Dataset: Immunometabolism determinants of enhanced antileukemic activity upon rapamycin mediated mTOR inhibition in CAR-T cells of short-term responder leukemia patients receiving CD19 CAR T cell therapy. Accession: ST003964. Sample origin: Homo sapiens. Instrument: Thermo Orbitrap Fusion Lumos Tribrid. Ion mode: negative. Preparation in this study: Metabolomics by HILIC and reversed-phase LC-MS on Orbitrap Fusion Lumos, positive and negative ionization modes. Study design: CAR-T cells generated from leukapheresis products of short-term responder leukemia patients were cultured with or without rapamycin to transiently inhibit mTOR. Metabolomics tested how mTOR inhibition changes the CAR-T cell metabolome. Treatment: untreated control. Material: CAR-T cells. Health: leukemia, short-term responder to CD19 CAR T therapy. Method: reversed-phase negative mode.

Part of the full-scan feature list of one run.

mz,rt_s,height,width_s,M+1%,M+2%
250.9948,731,6.2e5,78,-,-
289.0107,731,6.1e5,126,-,-
271.1550,731,4.0e5,5,-,-
273.1706,731,2.6e5,5,-,-
223.0975,731,1.9e5,5,-,-
321.1344,731,1.8e5,4,-,-
224.9793,731,1.6e5,12,-,-
265.0302,731,1.1e5,58,-,-
152.0354,731,1.1e5,6,-,-
477.2339,731,9.8e4,42,-,-
517.0132,731,9.5e4,26,-,-
289.0301,731,8.4e4,4,-,-
459.2236,731,7.7e4,4,-,-
225.0158,731,1.9e5,33,-,-
210.9825,731,1.6e5,38,-,-
331.1763,731,1.1e5,58,-,-
495.0100,731,7.9e4,7,-,-
264.1580,732,3.6e5,4,-,-
303.0271,732,3.4e5,76,-,-
217.1264,732,2.2e5,43,-,-
342.1011,732,2.1e5,4,-,-
300.1349,732,1.8e5,4,-,-
433.1042,732,9.7e4,3,-,-
497.0072,732,9.0e4,33,-,-
309.0368,732,8.1e4,9,-,-
205.0093,733,5.6e5,61,-,-
378.1509,733,1.7e5,3,-,-
387.0985,733,1.7e5,4,-,-
215.0135,733,1.3e5,95,-,-
277.0300,733,1.2e5,41,-,-
293.1392,733,1.1e5,7,-,-
339.1448,733,1.0e5,7,-,-
435.1870,733,9.0e4,3,-,-
523.0028,733,8.7e4,3,-,-
132.8679,733,8.6e4,7,-,-
345.0376,733,1.6e5,77,-,-
449.1501,733,1.1e5,8,-,-
239.1290,733,1.0e5,11,-,-
371.2073,733,8.4e4,22,-,-
247.0198,734,2.0e5,76,-,-
269.0818,734,1.2e5,4,-,-
445.2446,734,1.0e5,10,-,-
454.9972,734,8.4e4,5,-,-
469.0317,734,7.7e4,5,-,-
387.2023,734,1.1e5,71,-,-
449.2393,734,9.7e4,67,-,-
485.0260,734,9.0e4,6,-,-
459.0295,734,8.9e4,5,-,-
137.0020,735,1.1e5,52,-,-
405.0388,735,9.0e4,15,-,-
127.0011,735,8.5e4,53,-,-
225.1497,736,3.9e5,7,-,-
389.1816,736,1.2e5,56,-,-
209.0818,736,4.0e5,5,-,-
193.0999,736,1.7e5,5,-,-
377.0439,736,1.6e5,59,-,-
339.1812,736,1.2e5,51,-,-
303.2179,737,1.2e5,5,-,-
227.1289,737,3.0e5,8,-,-
373.0323,737,1.2e5,42,-,-
185.0819,737,9.1e4,5,-,-
145.0082,738,1.9e5,8,-,-
195.0072,738,1.8e5,35,-,-
463.2187,738,1.3e5,15,-,-
173.1183,738,2.6e5,5,-,-
211.0975,738,1.5e5,6,-,-
447.2237,738,1.5e5,58,-,-
328.9866,738,8.9e4,11,-,-
341.1969,739,1.8e5,93,-,-
533.0061,739,9.0e4,8,-,-
196.9845,739,8.6e4,9,-,-
209.0037,740,4.9e5,71,-,-
190.9937,740,3.4e5,47,-,-
461.2393,740,1.0e5,68,-,-
260.0043,740,9.4e4,18,-,-
294.9829,740,1.8e5,10,-,-
269.0417,740,1.7e5,42,-,-
357.1918,740,1.6e5,86,-,-
531.0295,740,9.3e4,19,-,-
181.0871,741,1.2e5,4,-,-
341.1605,741,1.0e5,10,-,-
248.9605,741,1.7e5,230,-,-
191.0134,741,1.7e5,155,-,-
431.2288,742,3.0e5,15,-,-
364.9872,742,9.3e4,7,-,-
481.0325,742,8.0e4,5,-,-
373.1866,742,1.6e5,65,-,-
301.1658,742,1.0e5,10,-,-
151.0401,742,8.7e4,3,-,-
257.0225,743,1.3e5,32,-,-
565.0323,743,1.1e5,13,-,-
388.9876,743,9.9e4,4,-,-
311.1864,743,9.8e4,5,-,-
168.9897,744,1.7e5,9,-,-
179.0714,744,1.2e5,3,-,-
185.0031,744,3.4e5,53,-,-
415.0415,744,1.2e5,23,-,-
533.0261,744,1.1e5,5,-,-
201.0768,744,1.0e5,3,-,-
321.0175,745,6.9e5,94,-,-
301.0114,745,6.6e5,85,-,-
248.9982,745,5.2e5,22,-,-
415.2340,745,1.6e5,19,-,-
297.0367,745,1.6e5,54,-,-
283.1102,745,1.4e5,11,-,-
127.0012,745,1.1e5,11,-,-
421.0327,745,9.6e4,34,-,-
174.9988,745,4.8e5,7,-,-
283.0206,745,3.6e5,71,-,-
581.0261,745,1.1e5,25,-,-
241.1446,746,2.9e5,18,-,-
251.1267,746,2.7e5,5,-,-
142.9926,746,2.2e5,124,-,-
166.0510,746,1.8e5,21,-,-
563.0161,746,1.2e5,6,-,-
224.9794,746,1.0e5,6,-,-
254.1762,746,6.0e5,4,-,-
253.0104,746,3.9e5,76,-,-
599.0170,746,9.4e4,5,-,-
279.0259,747,1.6e5,63,-,-
317.1970,747,1.3e5,4,-,-
269.1757,747,1.1e5,9,-,-
511.0029,747,1.1e5,4,-,-
208.0615,748,2.6e5,4,-,-
317.0429,748,1.6e5,44,-,-
161.0027,748,9.4e4,7,-,-
255.0063,748,6.3e5,54,-,-
233.0042,748,3.3e5,114,-,-
198.9824,748,2.6e5,23,-,-
343.2126,748,1.6e5,55,-,-
577.0321,748,1.3e5,11,-,-
405.0388,748,1.2e5,14,-,-
231.0251,748,1.2e5,22,-,-
419.1925,748,1.2e5,58,-,-
551.0165,748,1.1e5,10,-,-
509.2600,748,1.0e5,7,-,-
547.0224,748,9.3e4,9,-,-
325.1657,749,7.4e5,7,18,-
287.0323,749,4.8e5,51,-,-
211.0975,749,2.2e5,8,-,-
505.2653,749,1.9e5,32,-,-
393.1531,749,1.6e5,3,-,-
327.1811,749,1.2e5,24,-,-
519.0099,749,1.1e5,15,-,-
402.9844,749,1.0e5,7,-,-
234.9835,749,2.0e5,47,-,-
571.0227,749,1.4e5,28,-,-
131.0350,749,1.3e5,272,-,-
583.0229,749,1.3e5,9,-,-
272.9802,749,1.2e5,60,-,-
523.0025,749,1.1e5,15,-,-
477.2344,749,1.1e5,7,-,-
243.1238,749,1.1e5,9,-,-
543.0292,749,1.0e5,9,-,-
410.9910,749,9.4e4,9,-,-
274.9761,750,1.6e5,4,-,-
237.1132,750,1.5e5,3,-,-
557.0066,750,1.2e5,15,-,-
283.0574,750,9.8e4,7,-,-
260.9973,750,7.5e5,20,-,-
265.0103,750,5.8e5,60,-,-
327.2178,750,5.2e5,26,26,-
271.1913,750,2.7e5,15,-,-
179.0126,750,2.1e5,53,-,-
113.9890,750,1.2e5,121,-,-
561.0193,750,1.0e5,4,-,-
525.0004,750,9.8e4,17,-,-
306.0264,751,1.1e5,6,-,-
490.9962,751,1.1e5,4,-,-
194.9882,751,4.1e5,21,-,-
285.1706,752,2.2e5,12,-,-
569.0246,752,1.2e5,6,-,-
268.9853,753,6.8e5,61,-,-
130.9926,753,3.9e5,13,-,-
255.1602,753,1.9e5,16,-,-
553.0326,753,1.3e5,19,-,-
489.2704,753,1.3e5,37,-,-
456.9940,753,1.0e5,9,-,-
311.0137,753,6.2e5,26,-,-
197.0031,753,5.6e5,40,-,-
316.9480,753,1.3e5,155,-,-
309.1716,753,1.2e5,9,-,-
335.0334,754,3.5e5,63,-,-
359.1710,754,2.2e5,6,-,-
231.0251,754,1.2e5,6,-,-
525.0190,754,1.2e5,3,-,-
339.1809,754,1.1e5,10,-,-
287.2227,754,4.9e5,9,-,-
256.1918,754,4.2e5,4,-,-
248.9792,754,3.0e5,34,-,-
224.9794,754,1.3e5,3,-,-
441.0567,754,1.1e5,4,-,-
245.1030,754,1.1e5,3,-,-
389.0436,754,1.0e5,6,-,-
519.0096,754,9.9e4,3,-,-
415.0410,755,1.3e5,10,-,-
533.0059,755,1.3e5,14,-,-
341.1605,755,1.3e5,7,-,-
613.0329,755,1.1e5,12,-,-
140.9960,755,9.9e4,6,-,-
